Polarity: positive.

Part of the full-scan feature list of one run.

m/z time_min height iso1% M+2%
145.983 17.63 3.2e1 - -
508.465 17.63 2.4e1 - -
505.432 17.63 1.9e1 - -
639.553 17.63 1.7e1 - -
501.403 17.63 1.7e1 - -
721.731 17.63 1.5e1 - -
621.601 17.64 4.5e1 - -
129.988 17.64 4.2e1 - -
702.688 17.64 4.1e1 - -
605.569 17.64 3.8e1 - -
684.631 17.64 3.4e1 - -
751.505 17.64 2.8e1 - -
511.500 17.64 2.0e1 - -
695.706 17.64 1.6e1 - -
649.644 17.65 4.0e1 - -
573.508 17.65 3.4e1 - -
661.628 17.65 3.4e1 - -
555.576 17.65 2.1e1 - -
495.461 17.65 1.8e1 - -
336.302 17.65 1.2e1 - -
699.645 17.66 2.4e1 - -
524.503 17.66 4.8e1 - -
586.515 17.66 4.0e1 - -
704.693 17.66 3.7e1 - -
526.522 17.66 3.7e1 - -
510.494 17.66 3.0e1 - -
598.629 17.66 2.4e1 - -
135.002 17.66 1.9e1 - -
756.733 17.66 1.8e1 - -
537.894 17.66 1.7e1 - -
305.162 17.66 1.1e1 - -
574.519 17.67 5.0e1 - -
242.927 17.67 2.0e1 - -
408.359 17.67 1.5e1 - -
673.506 17.67 1.2e1 - -
611.623 17.68 3.5e1 - -
587.512 17.68 3.4e1 - -
691.678 17.68 3.3e1 - -
508.478 17.68 3.1e1 - -
494.463 17.68 2.5e1 - -
694.479 17.68 2.0e1 - -
600.538 17.69 4.4e1 - -
526.535 17.69 3.4e1 - -
708.501 17.69 2.4e1 - -
509.479 17.69 2.2e1 - -
707.483 17.69 1.8e1 - -
579.564 17.70 4.9e1 - -
700.655 17.70 4.3e1 - -
689.678 17.70 3.3e1 - -
558.490 17.70 3.0e1 - -
331.208 17.70 1.4e1 - -
577.540 17.71 5.0e1 - -
597.596 17.71 4.4e1 - -
561.509 17.71 4.3e1 - -
599.511 17.71 3.4e1 - -
651.670 17.71 3.2e1 - -
541.545 17.71 3.0e1 - -
716.704 17.71 2.6e1 - -
527.526 17.71 1.5e1 - -
591.558 17.72 4.0e1 - -
692.696 17.72 3.8e1 - -
617.576 17.72 3.4e1 - -
507.461 17.72 2.4e1 - -
605.570 17.72 4.7e1 - -
600.552 17.72 4.3e1 - -
567.557 17.72 3.7e1 - -
631.592 17.72 3.4e1 - -
542.554 17.72 3.4e1 - -
532.483 17.72 3.1e1 - -
706.706 17.72 3.0e1 - -
487.374 17.72 2.8e1 - -
541.439 17.72 1.7e1 - -
173.074 17.72 1.2e1 - -
595.590 17.73 4.6e1 - -
525.515 17.73 3.8e1 - -
545.476 17.73 3.3e1 - -
555.564 17.73 2.1e1 - -
505.445 17.73 2.1e1 - -
454.377 17.73 1.5e1 - -
548.512 17.74 5.2e1 - -
642.587 17.74 4.4e1 - -
537.513 17.74 3.8e1 - -
583.593 17.74 3.4e1 - -
705.707 17.74 3.0e1 - -
544.475 17.74 2.5e1 - -
927.234 17.74 1.4e1 - -
593.569 17.75 5.0e1 - -
535.494 17.75 3.7e1 - -
726.677 17.75 2.6e1 - -
732.711 17.75 2.3e1 - -
366.316 17.75 1.3e1 - -
414.273 17.75 1.1e1 - -
560.511 17.76 5.1e1 - -
658.615 17.76 4.6e1 - -
601.535 17.76 4.6e1 - -
551.525 17.76 4.4e1 - -
609.609 17.76 4.4e1 - -
661.639 17.76 3.7e1 - -
653.674 17.76 3.3e1 - -
494.459 17.76 2.4e1 - -
